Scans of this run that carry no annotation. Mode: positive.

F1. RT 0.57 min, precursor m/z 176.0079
peak 97.995 38
peak 98.989 4
peak 99.991 3
peak 101.005 3
peak 107.000 78
peak 107.995 8
peak 108.995 5
peak 109.998 3
peak 116.005 100
peak 117.002 6
peak 118.001 5
peak 118.945 4
peak 125.011 7
peak 137.000 57
peak 137.999 8
peak 140.009 4
peak 146.007 71
peak 147.004 10

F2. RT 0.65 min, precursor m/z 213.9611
peak 97.995 21
peak 107.000 43
peak 107.993 3
peak 108.997 6
peak 116.005 41
peak 117.001 4
peak 118.008 3
peak 125.011 15
peak 126.009 2
peak 135.061 3
peak 137.000 74
peak 137.998 9
peak 139.000 2
peak 146.007 100
peak 147.004 20
peak 176.008 28
peak 177.007 3

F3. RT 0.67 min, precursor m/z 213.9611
peak 90.984 2
peak 97.994 21
peak 106.999 34
peak 107.995 3
peak 109.994 2
peak 116.004 39
peak 117.005 4
peak 117.995 3
peak 125.010 10
peak 136.901 2
peak 137.000 60
peak 137.996 5
peak 146.006 100
peak 146.082 3
peak 147.004 17
peak 155.013 5
peak 176.006 15
peak 177.004 4

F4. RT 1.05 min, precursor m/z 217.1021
peak 97.993 24
peak 106.999 53
peak 107.999 10
peak 108.987 13
peak 116.006 67
peak 117.003 11
peak 125.012 20
peak 136.999 91
peak 137.999 31
peak 140.010 13
peak 140.995 9
peak 146.006 100
peak 147.003 24
peak 148.004 10
peak 159.002 10
peak 176.007 14
peak 177.006 10
peak 200.997 8

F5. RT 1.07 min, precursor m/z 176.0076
peak 89.980 3
peak 90.988 3
peak 97.995 41
peak 98.994 3
peak 101.002 4
peak 106.999 47
peak 107.999 6
peak 108.996 5
peak 116.005 100
peak 117.004 7
peak 118.003 6
peak 125.009 11
peak 137.000 39
peak 138.001 12
peak 138.996 3
peak 146.007 65
peak 147.003 11
peak 148.002 3

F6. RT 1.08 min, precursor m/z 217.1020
peak 97.994 25
peak 107.000 48
peak 107.996 9
peak 108.997 10
peak 116.004 71
peak 117.004 10
peak 117.997 8
peak 125.012 10
peak 136.999 67
peak 138.001 25
peak 140.012 14
peak 146.006 100
peak 147.004 36
peak 148.002 14
peak 159.007 12
peak 176.008 33
peak 177.005 14
peak 217.100 11

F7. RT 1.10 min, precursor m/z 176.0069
peak 70.943 3
peak 90.985 7
peak 97.995 29
peak 98.996 4
peak 101.004 5
peak 107.000 77
peak 107.992 4
peak 108.995 11
peak 116.006 100
peak 117.003 10
peak 117.998 3
peak 125.011 12
peak 137.002 54
peak 137.999 16
peak 138.996 3
peak 146.007 84
peak 147.008 17
peak 148.008 5

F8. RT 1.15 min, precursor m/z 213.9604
peak 90.983 5
peak 97.995 18
peak 98.988 5
peak 99.988 4
peak 107.000 37
peak 107.997 7
peak 116.003 60
peak 117.004 5
peak 125.012 20
peak 136.999 82
peak 137.046 4
peak 137.995 7
peak 138.998 7
peak 146.007 100
peak 147.001 13
peak 155.015 7
peak 176.008 29
peak 177.004 7

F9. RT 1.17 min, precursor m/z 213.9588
peak 90.981 5
peak 97.995 12
peak 98.989 4
peak 106.999 30
peak 107.992 4
peak 108.983 3
peak 111.022 5
peak 116.006 71
peak 117.003 6
peak 117.986 5
peak 137.000 96
peak 137.994 14
peak 146.005 100
peak 147.002 6
peak 155.013 4
peak 176.005 22
peak 177.003 13
peak 177.991 5

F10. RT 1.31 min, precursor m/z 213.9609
peak 97.992 14
peak 98.990 3
peak 107.000 30
peak 108.000 4
peak 108.989 5
peak 116.003 36
peak 116.095 4
peak 117.006 8
peak 117.991 3
peak 125.010 3
peak 136.963 6
peak 137.000 75
peak 137.996 11
peak 146.007 100
peak 147.006 13
peak 155.012 5
peak 176.008 27
peak 177.010 3

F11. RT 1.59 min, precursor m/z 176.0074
peak 90.981 6
peak 97.994 39
peak 98.996 8
peak 106.972 5
peak 106.999 85
peak 107.997 12
peak 108.996 10
peak 116.005 100
peak 117.004 18
peak 125.011 21
peak 137.001 68
peak 138.000 18
peak 138.988 7
peak 140.011 6
peak 146.006 84
peak 147.004 17
peak 147.995 7
peak 148.010 9

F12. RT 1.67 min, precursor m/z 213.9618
peak 97.995 21
peak 98.987 4
peak 99.976 4
peak 107.001 29
peak 107.978 3
peak 108.000 4
peak 116.004 46
peak 117.005 11
peak 125.011 7
peak 126.008 8
peak 137.000 40
peak 137.997 10
peak 146.005 100
peak 147.003 17
peak 176.005 21
peak 177.012 9

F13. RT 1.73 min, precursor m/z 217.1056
peak 97.994 36
peak 107.001 34
peak 108.000 11
peak 108.989 6
peak 116.004 40
peak 116.997 19
peak 120.997 7
peak 125.011 10
peak 137.000 78
peak 137.999 24
peak 140.994 10
peak 146.006 100
peak 147.006 23
peak 147.069 7
peak 147.997 9
peak 159.007 7
peak 176.007 12
peak 177.002 11

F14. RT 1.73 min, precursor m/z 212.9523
peak 97.993 12
peak 98.993 7
peak 107.000 48
peak 107.992 6
peak 108.995 6
peak 116.005 54
peak 125.012 6
peak 137.001 100
peak 137.047 7
peak 145.969 8
peak 146.006 92
peak 146.989 11
peak 165.053 5
peak 176.006 32
peak 195.042 6

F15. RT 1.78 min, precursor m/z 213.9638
peak 97.995 24
peak 98.993 9
peak 106.999 28
peak 107.992 4
peak 108.992 5
peak 116.004 69
peak 117.001 4
peak 125.010 18
peak 136.932 8
peak 137.000 93
peak 137.997 8
peak 146.006 100
peak 147.006 23
peak 165.052 6
peak 176.007 30
peak 176.999 9

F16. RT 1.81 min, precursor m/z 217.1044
peak 91.989 7
peak 97.994 11
peak 107.002 20
peak 107.988 9
peak 108.996 10
peak 116.005 23
peak 117.002 8
peak 137.001 62
peak 137.998 22
peak 138.998 14
peak 140.008 9
peak 140.989 9
peak 146.006 100
peak 147.003 23
peak 148.004 17
peak 159.001 6
peak 176.008 14
peak 177.007 11

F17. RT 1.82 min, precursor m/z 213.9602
peak 90.986 4
peak 97.996 43
peak 99.987 6
peak 107.000 60
peak 107.995 14
peak 108.994 7
peak 116.004 100
peak 116.998 9
peak 125.011 10
peak 137.001 76
peak 137.069 4
peak 138.993 4
peak 146.007 94
peak 147.001 9
peak 155.010 4
peak 176.004 17
peak 176.998 7
peak 197.052 4

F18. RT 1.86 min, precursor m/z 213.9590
peak 97.994 26
peak 98.994 4
peak 99.991 8
peak 106.999 30
peak 108.000 11
peak 116.004 57
peak 116.998 9
peak 125.012 12
peak 126.009 5
peak 136.998 89
peak 137.998 10
peak 146.006 100
peak 147.007 16
peak 155.008 4
peak 176.007 28
peak 177.001 11

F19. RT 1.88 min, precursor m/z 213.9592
peak 90.981 4
peak 97.993 12
peak 98.985 8
peak 106.999 40
peak 108.998 4
peak 116.006 38
peak 117.008 5
peak 125.011 9
peak 137.000 60
peak 137.998 15
peak 145.973 5
peak 146.007 100
peak 147.000 7
peak 147.029 5
peak 176.007 23
peak 177.006 8

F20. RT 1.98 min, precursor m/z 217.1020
peak 97.997 27
peak 106.999 13
peak 107.997 6
peak 116.006 41
peak 117.001 8
peak 125.010 6
peak 137.001 62
peak 137.997 21
peak 138.998 5
peak 140.010 15
peak 140.995 7
peak 146.006 100
peak 147.004 34
peak 148.003 5
peak 158.961 7
peak 175.998 18
peak 177.009 17
peak 217.098 17

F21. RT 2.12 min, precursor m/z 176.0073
peak 89.975 3
peak 97.994 36
peak 98.992 9
peak 99.983 4
peak 101.003 5
peak 106.972 3
peak 107.000 57
peak 107.998 9
peak 108.995 4
peak 110.000 6
peak 116.004 100
peak 117.003 10
peak 117.997 3
peak 125.012 20
peak 136.999 39
peak 137.994 3
peak 146.007 71
peak 147.004 4

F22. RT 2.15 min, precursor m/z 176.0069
peak 97.996 29
peak 98.987 10
peak 101.005 10
peak 106.999 46
peak 107.998 5
peak 108.994 9
peak 116.006 100
peak 117.004 11
peak 125.010 17
peak 129.994 5
peak 134.979 4
peak 136.956 5
peak 136.999 46
peak 137.998 10
peak 139.003 5
peak 146.008 66
peak 147.005 12
peak 155.016 4

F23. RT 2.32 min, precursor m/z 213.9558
peak 97.995 13
peak 107.000 22
peak 107.990 9
peak 116.006 57
peak 125.013 9
peak 137.002 75
peak 138.002 15
peak 146.007 100
peak 147.003 20
peak 176.006 9
peak 177.012 9
peak 195.066 4

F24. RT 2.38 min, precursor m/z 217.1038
peak 97.994 18
peak 106.998 18
peak 107.996 6
peak 108.998 7
peak 116.004 63
peak 118.001 7
peak 137.000 59
peak 137.996 12
peak 140.004 10
peak 140.995 6
peak 146.007 100
peak 147.007 16
peak 157.013 6
peak 159.009 11
peak 176.012 21
peak 177.008 11
peak 200.832 8
peak 201.000 6

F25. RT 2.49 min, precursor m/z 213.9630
peak 97.995 24
peak 99.996 6
peak 107.000 19
peak 116.005 53
peak 117.001 17
peak 117.994 13
peak 125.007 12
peak 134.981 5
peak 137.000 57
peak 146.005 100
peak 147.008 25
peak 176.006 20
peak 195.054 8
peak 195.072 9

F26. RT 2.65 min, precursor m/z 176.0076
peak 97.995 44
peak 98.992 6
peak 99.987 5
peak 101.000 11
peak 106.998 88
peak 107.994 18
peak 108.998 9
peak 116.006 100
peak 117.004 27
peak 125.009 18
peak 126.011 11
peak 136.999 73
peak 137.986 5
peak 138.002 12
peak 146.005 42
peak 146.998 13
peak 148.006 8
peak 156.972 5

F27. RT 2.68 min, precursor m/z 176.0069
peak 97.994 29
peak 101.006 7
peak 106.999 57
peak 108.002 9
peak 108.999 6
peak 116.005 100
peak 117.006 12
peak 118.002 8
peak 125.009 15
peak 126.013 9
peak 136.962 7
peak 137.001 53
peak 137.996 15
peak 138.998 5
peak 146.005 75
peak 147.005 20
peak 148.006 7
peak 157.957 5

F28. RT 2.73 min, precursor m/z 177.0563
peak 97.996 59
peak 98.995 7
peak 101.003 64
peak 107.000 100
peak 107.997 17
peak 110.013 7
peak 116.006 87
peak 117.001 15
peak 118.005 8
peak 125.013 12
peak 126.013 8
peak 137.001 66
peak 137.999 18
peak 139.001 13
peak 140.009 7
peak 146.008 65
peak 147.007 15
peak 156.964 12

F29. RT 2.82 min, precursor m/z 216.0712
peak 97.995 43
peak 107.000 92
peak 107.994 11
peak 108.985 9
peak 116.005 100
peak 117.000 34
peak 118.004 18
peak 125.004 12
peak 126.007 11
peak 134.979 10
peak 137.000 54
peak 137.999 15
peak 138.998 10
peak 140.998 10
peak 146.005 66
peak 146.991 10
peak 147.008 10
peak 176.009 32

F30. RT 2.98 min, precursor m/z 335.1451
peak 101.951 12
peak 134.953 6
peak 135.946 4
peak 152.970 6
peak 163.880 9
peak 178.947 6
peak 197.976 7
peak 200.964 5
peak 211.063 5
peak 215.985 9
peak 254.914 7
peak 256.951 6
peak 257.975 17
peak 258.074 5
peak 285.142 7
peak 333.129 5
peak 333.151 5
peak 335.145 100

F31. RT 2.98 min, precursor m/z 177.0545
peak 90.991 8
peak 97.993 17
peak 99.992 23
peak 101.002 28
peak 106.999 100
peak 107.999 11
peak 108.994 19
peak 116.005 97
peak 117.002 9
peak 118.005 10
peak 125.012 6
peak 133.822 7
peak 137.001 50
peak 137.042 6
peak 140.008 23
peak 146.007 72
peak 147.010 6
peak 148.005 6

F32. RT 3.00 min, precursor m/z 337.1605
peak 101.951 3
peak 135.958 2
peak 164.928 4
peak 178.939 4
peak 179.964 6
peak 197.979 3
peak 198.966 4
peak 201.973 4
peak 257.973 5
peak 275.981 6
peak 335.140 22
peak 337.160 100

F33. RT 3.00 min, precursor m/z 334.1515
peak 105.073 23
peak 134.956 23
peak 153.051 19
peak 179.959 45
peak 196.964 28
peak 197.076 31
peak 197.956 19
peak 197.977 51
peak 213.076 48
peak 215.079 19
peak 215.981 22
peak 225.119 31
peak 247.117 26
peak 257.965 33
peak 257.974 32
peak 275.991 34
peak 301.145 27
peak 334.154 100

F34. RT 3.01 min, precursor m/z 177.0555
peak 97.996 58
peak 98.992 11
peak 99.988 11
peak 101.003 35
peak 107.000 90
peak 107.994 7
peak 108.996 12
peak 116.005 100
peak 117.004 10
peak 117.996 11
peak 118.009 12
peak 125.006 29
peak 126.015 7
peak 129.990 11
peak 137.000 58
peak 138.998 9
peak 146.005 72
peak 147.004 11

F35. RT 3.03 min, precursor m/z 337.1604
peak 134.957 2
peak 179.966 7
peak 180.907 2
peak 197.978 7
peak 199.965 2
peak 215.988 3
peak 257.966 4
peak 259.989 3
peak 261.138 2
peak 275.991 4
peak 276.934 2
peak 335.146 30
peak 337.159 100

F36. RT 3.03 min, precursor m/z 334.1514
peak 131.086 21
peak 134.955 19
peak 179.962 55
peak 188.073 31
peak 193.076 21
peak 194.916 20
peak 196.955 23
peak 197.076 21
peak 197.973 23
peak 211.058 21
peak 215.979 22
peak 216.039 22
peak 229.096 19
peak 256.962 29
peak 257.970 59
peak 275.994 22
peak 334.154 100

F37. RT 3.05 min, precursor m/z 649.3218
peak 279.053 3
peak 335.144 100
peak 336.149 22
peak 337.160 47
peak 338.166 7
peak 339.162 3
peak 490.226 3
peak 491.743 3

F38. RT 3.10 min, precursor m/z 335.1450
peak 101.951 11
peak 119.963 4
peak 134.959 5
peak 135.079 5
peak 151.038 4
peak 160.952 4
peak 163.070 6
peak 176.915 4
peak 178.943 12
peak 179.960 11
peak 182.060 6
peak 194.905 3
peak 197.973 16
peak 225.085 4
peak 257.982 9
peak 275.992 4
peak 333.149 4
peak 335.145 100

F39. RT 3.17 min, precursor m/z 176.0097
peak 90.978 3
peak 97.994 41
peak 99.989 5
peak 106.999 54
peak 107.995 8
peak 108.994 6
peak 109.996 3
peak 116.006 100
peak 117.004 7
peak 117.998 5
peak 125.009 7
peak 126.007 6
peak 134.985 4
peak 137.001 54
peak 137.998 13
peak 139.000 5
peak 146.007 54
peak 147.004 12

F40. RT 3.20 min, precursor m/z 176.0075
peak 90.986 6
peak 97.994 27
peak 98.992 8
peak 99.988 6
peak 106.999 75
peak 107.071 4
peak 107.999 17
peak 108.993 13
peak 111.002 4
peak 116.006 100
peak 117.005 9
peak 125.014 23
peak 137.001 62
peak 138.000 13
peak 138.993 5
peak 140.012 4
peak 146.008 74
peak 147.003 19

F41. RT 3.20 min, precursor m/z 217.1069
peak 97.994 25
peak 106.999 20
peak 107.999 7
peak 116.005 32
peak 117.002 9
peak 117.997 14
peak 118.998 6
peak 125.009 28
peak 137.002 47
peak 137.998 25
peak 140.005 7
peak 140.998 11
peak 146.006 100
peak 158.962 9
peak 159.006 13
peak 176.008 16
peak 177.002 7
peak 217.105 15

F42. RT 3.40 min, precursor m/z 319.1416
peak 134.976 9
peak 147.939 5
peak 162.911 10
peak 162.972 100
peak 163.979 5
peak 164.971 10
peak 180.984 54
peak 181.986 9
peak 198.996 11
peak 240.985 39
peak 241.967 4
peak 241.995 9
peak 242.972 5
peak 258.990 17
peak 297.863 7

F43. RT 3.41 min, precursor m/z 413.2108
peak 101.955 5
peak 146.002 6
peak 186.051 5
peak 193.126 5
peak 197.971 12
peak 234.178 8
peak 268.309 7
peak 336.104 6
peak 336.151 5
peak 337.165 13
peak 413.209 100

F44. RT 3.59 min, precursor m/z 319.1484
peak 134.982 7
peak 162.972 100
peak 163.970 4
peak 164.975 4
peak 180.983 34
peak 181.048 4
peak 181.987 10
peak 182.979 7
peak 199.001 4
peak 199.985 6
peak 240.986 42
peak 241.148 4
peak 241.983 7
peak 242.974 10
peak 245.131 4
peak 258.998 6

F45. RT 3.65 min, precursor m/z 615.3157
peak 196.995 6
peak 253.185 5
peak 319.149 100
peak 320.157 31
peak 321.143 8
peak 323.160 4
peak 421.132 5
peak 440.122 4
peak 464.198 7
peak 522.196 5
peak 537.257 11
peak 537.777 6
peak 541.204 4

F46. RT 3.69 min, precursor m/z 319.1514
peak 123.038 5
peak 147.954 6
peak 162.973 92
peak 163.977 12
peak 164.970 6
peak 167.014 5
peak 180.985 62
peak 182.980 5
peak 185.122 5
peak 198.997 11
peak 238.978 6
peak 240.986 61
peak 241.075 6
peak 241.990 8
peak 242.958 7
peak 242.986 8
peak 258.999 5
peak 319.152 100

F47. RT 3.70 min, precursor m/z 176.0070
peak 90.984 8
peak 97.996 24
peak 99.994 6
peak 107.001 65
peak 108.001 12
peak 108.995 5
peak 109.993 3
peak 116.005 100
peak 117.004 9
peak 125.011 14
peak 129.989 3
peak 137.001 37
peak 137.999 19
peak 138.996 4
peak 145.964 2
peak 146.006 72
peak 147.006 10
peak 148.002 5

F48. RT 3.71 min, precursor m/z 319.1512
peak 134.987 8
peak 146.069 5
peak 162.972 100
peak 163.978 7
peak 164.974 11
peak 167.018 4
peak 180.984 51
peak 181.989 6
peak 184.979 6
peak 198.993 14
peak 240.983 36
peak 241.987 4
peak 258.994 8
peak 263.103 8
peak 319.150 75

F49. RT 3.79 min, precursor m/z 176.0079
peak 97.995 35
peak 98.993 4
peak 99.989 5
peak 101.004 4
peak 106.973 3
peak 107.000 77
peak 107.995 13
peak 108.993 9
peak 116.005 100
peak 117.004 10
peak 117.998 3
peak 125.011 12
peak 137.001 71
peak 137.998 10
peak 138.999 6
peak 146.006 72
peak 147.005 8
peak 148.005 7

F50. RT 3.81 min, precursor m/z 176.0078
peak 90.985 7
peak 97.995 38
peak 101.007 9
peak 102.862 4
peak 106.999 60
peak 107.992 15
peak 108.996 7
peak 116.006 100
peak 117.002 16
peak 118.002 7
peak 125.009 4
peak 126.009 4
peak 137.000 60
peak 137.998 21
peak 138.998 7
peak 140.013 4
peak 146.007 63
peak 147.006 6

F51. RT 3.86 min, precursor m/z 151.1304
peak 101.009 18
peak 117.991 14
peak 120.079 23
peak 121.084 12
peak 129.003 14
peak 134.097 50
peak 135.103 100
peak 136.099 33
peak 138.017 17
peak 151.130 71

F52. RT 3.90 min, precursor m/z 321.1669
peak 116.967 5
peak 162.973 33
peak 163.978 6
peak 164.969 9
peak 180.982 11
peak 181.991 4
peak 182.982 5
peak 184.978 4
peak 198.990 5
peak 240.985 10
peak 241.987 2
peak 242.983 3
peak 260.013 2
peak 319.152 3
peak 321.167 100

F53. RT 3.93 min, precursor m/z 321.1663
peak 162.974 15
peak 163.976 2
peak 164.966 1
peak 180.984 7
peak 184.963 1
peak 198.984 2
peak 240.989 5
peak 241.980 1
peak 242.969 1
peak 247.086 1
peak 319.160 1
peak 321.165 100

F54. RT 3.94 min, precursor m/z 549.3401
peak 123.043 14
peak 137.054 4
peak 141.053 5
peak 147.048 5
peak 151.037 13
peak 161.060 4
peak 177.124 4
peak 185.135 4
peak 203.140 7
peak 231.139 7
peak 235.167 22
peak 236.163 4
peak 249.148 22
peak 263.159 5
peak 269.174 4
peak 281.173 100
peak 282.175 23
peak 549.340 43

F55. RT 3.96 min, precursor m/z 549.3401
peak 123.046 16
peak 135.043 6
peak 141.056 5
peak 147.044 6
peak 151.038 11
peak 161.054 3
peak 175.072 3
peak 175.150 3
peak 185.135 3
peak 203.145 6
peak 231.136 4
peak 235.170 20
peak 236.172 3
peak 249.147 15
peak 281.174 100
peak 282.176 16
peak 283.174 4
peak 549.342 24

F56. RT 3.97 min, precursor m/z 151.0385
peak 99.013 8
peak 108.017 8
peak 121.026 8
peak 134.096 27
peak 135.105 100
peak 136.101 6
peak 151.039 6

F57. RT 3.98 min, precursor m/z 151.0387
peak 97.032 7
peak 120.082 18
peak 134.097 50
peak 135.104 100
peak 136.107 16
peak 137.114 6
peak 148.118 9

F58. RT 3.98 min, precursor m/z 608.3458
peak 133.098 6
peak 151.041 15
peak 231.141 7
peak 235.168 7
peak 249.136 5
peak 281.176 28
peak 282.177 14
peak 321.155 6
peak 357.174 9
peak 459.257 100
peak 459.383 5
peak 459.760 57
peak 460.254 20
peak 460.751 10
peak 465.166 6
peak 465.193 8
peak 467.211 6
peak 587.304 6

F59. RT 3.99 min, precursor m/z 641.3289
peak 123.045 9
peak 141.058 7
peak 147.040 8
peak 151.035 11
peak 281.151 22
peak 281.179 24
peak 339.150 8
peak 359.156 8
peak 361.156 12
peak 508.191 11
peak 591.284 9
peak 621.322 100
peak 622.299 41
peak 622.319 31
peak 623.293 13
peak 623.333 12
peak 639.256 15
peak 639.302 11

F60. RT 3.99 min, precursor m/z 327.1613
peak 116.968 9
peak 123.046 17
peak 134.978 32
peak 151.025 10
peak 186.077 10
peak 196.981 10
peak 212.990 16
peak 214.996 11
peak 215.988 6
peak 235.172 12
peak 247.084 100
peak 248.080 23
peak 249.151 15
peak 256.090 48
peak 257.088 11
peak 281.169 17
peak 286.085 16
peak 319.170 11

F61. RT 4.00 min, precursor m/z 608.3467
peak 123.046 18
peak 151.037 12
peak 175.152 5
peak 231.131 7
peak 235.165 14
peak 249.147 10
peak 281.172 38
peak 282.181 6
peak 321.156 7
peak 339.167 9
peak 357.181 12
peak 459.254 100
peak 459.759 56
peak 460.254 46
peak 460.757 14
peak 461.262 7
peak 465.201 8
peak 587.297 6

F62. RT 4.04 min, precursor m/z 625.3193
peak 123.044 24
peak 151.034 14
peak 231.133 18
peak 235.172 14
peak 249.143 20
peak 281.171 100
peak 282.178 30
peak 321.164 23
peak 322.168 52
peak 323.167 54
peak 324.172 33
peak 361.104 21
peak 475.224 41
peak 475.732 17
peak 476.234 39
peak 476.732 49
peak 477.227 20
peak 477.719 17

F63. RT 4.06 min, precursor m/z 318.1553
peak 123.049 5
peak 134.989 4
peak 147.948 6
peak 162.973 100
peak 163.978 3
peak 164.961 6
peak 180.983 39
peak 181.984 8
peak 182.977 3
peak 198.989 4
peak 199.980 3
peak 240.986 33
peak 258.999 3
peak 265.109 3
peak 281.176 5
peak 293.108 3
peak 307.123 3

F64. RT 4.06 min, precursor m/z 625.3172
peak 231.140 17
peak 249.146 42
peak 267.091 11
peak 281.174 100
peak 282.164 20
peak 299.180 13
peak 321.156 27
peak 322.166 50
peak 323.169 27
peak 324.173 31
peak 363.109 11
peak 468.235 11
peak 475.239 30
peak 476.226 34
peak 476.737 21
peak 477.235 14
peak 477.731 17
peak 478.243 10

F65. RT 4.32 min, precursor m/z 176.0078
peak 97.996 34
peak 99.985 4
peak 106.999 49
peak 108.000 7
peak 108.995 5
peak 116.005 100
peak 117.004 14
peak 117.998 5
peak 125.010 14
peak 126.006 11
peak 134.981 3
peak 137.000 42
peak 137.061 4
peak 137.997 9
peak 146.006 64
peak 147.004 13
peak 147.996 4
peak 156.959 5

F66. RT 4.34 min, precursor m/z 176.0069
peak 97.993 41
peak 98.993 12
peak 99.990 4
peak 101.007 4
peak 107.000 73
peak 107.999 9
peak 108.995 4
peak 116.006 100
peak 117.006 14
peak 118.001 4
peak 119.000 4
peak 125.009 16
peak 136.999 34
peak 137.996 18
peak 146.007 41
peak 147.003 8
peak 156.957 3

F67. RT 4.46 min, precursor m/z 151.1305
peak 99.009 10
peak 108.020 9
peak 120.080 15
peak 134.099 48
peak 135.104 100
peak 138.022 28
peak 151.129 36

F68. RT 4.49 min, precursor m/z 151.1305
peak 108.017 4
peak 108.080 6
peak 120.079 8
peak 133.088 4
peak 134.097 68
peak 135.103 100
peak 136.110 22
peak 138.018 8
peak 139.014 5
peak 142.919 4
peak 149.115 7
peak 151.127 21

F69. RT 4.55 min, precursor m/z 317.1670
peak 134.973 4
peak 162.973 100
peak 163.973 8
peak 180.986 42
peak 181.978 7
peak 198.984 6
peak 239.145 5
peak 240.984 34
peak 241.988 5
peak 258.975 5

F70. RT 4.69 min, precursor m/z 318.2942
peak 134.984 11
peak 152.981 9
peak 162.973 100
peak 163.977 9
peak 180.984 62
peak 181.991 6
peak 182.997 5
peak 199.001 15
peak 199.999 5
peak 212.997 7
peak 240.986 47
peak 241.183 7
peak 241.970 6
peak 241.999 8
peak 242.993 13
peak 258.982 7
peak 300.293 10
peak 318.296 16

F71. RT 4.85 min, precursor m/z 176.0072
peak 90.978 5
peak 97.992 21
peak 98.997 6
peak 101.004 5
peak 106.999 77
peak 107.998 9
peak 108.993 15
peak 116.004 100
peak 117.003 10
peak 125.011 12
peak 137.002 43
peak 137.996 11
peak 138.947 5
peak 146.006 62
peak 147.008 34
peak 156.957 8

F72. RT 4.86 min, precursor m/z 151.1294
peak 108.009 13
peak 120.079 29
peak 134.096 29
peak 135.103 100
peak 136.106 23
peak 151.128 62

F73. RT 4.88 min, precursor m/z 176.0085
peak 90.976 6
peak 97.994 33
peak 98.993 15
peak 99.993 5
peak 100.992 6
peak 107.000 73
peak 107.995 8
peak 116.005 100
peak 117.003 13
peak 118.948 7
peak 125.011 18
peak 126.011 7
peak 137.000 100
peak 137.995 15
peak 138.952 6
peak 146.008 95
peak 147.004 15
peak 156.964 6

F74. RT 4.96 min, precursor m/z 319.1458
peak 161.984 6
peak 162.970 100
peak 163.983 16
peak 164.967 8
peak 166.995 5
peak 180.983 45
peak 181.989 9
peak 198.991 8
peak 240.981 90
peak 242.012 8
peak 242.981 10
peak 258.996 11
peak 319.146 7

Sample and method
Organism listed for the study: Fungi
Instrument: maXis
Study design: A collection of fungal isolates from varied environments profiled by LC-MS on a maXis instrument for the GNPS platform.
Method: maXis
Data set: Fungi Collection
Keywords: Fungi
Repository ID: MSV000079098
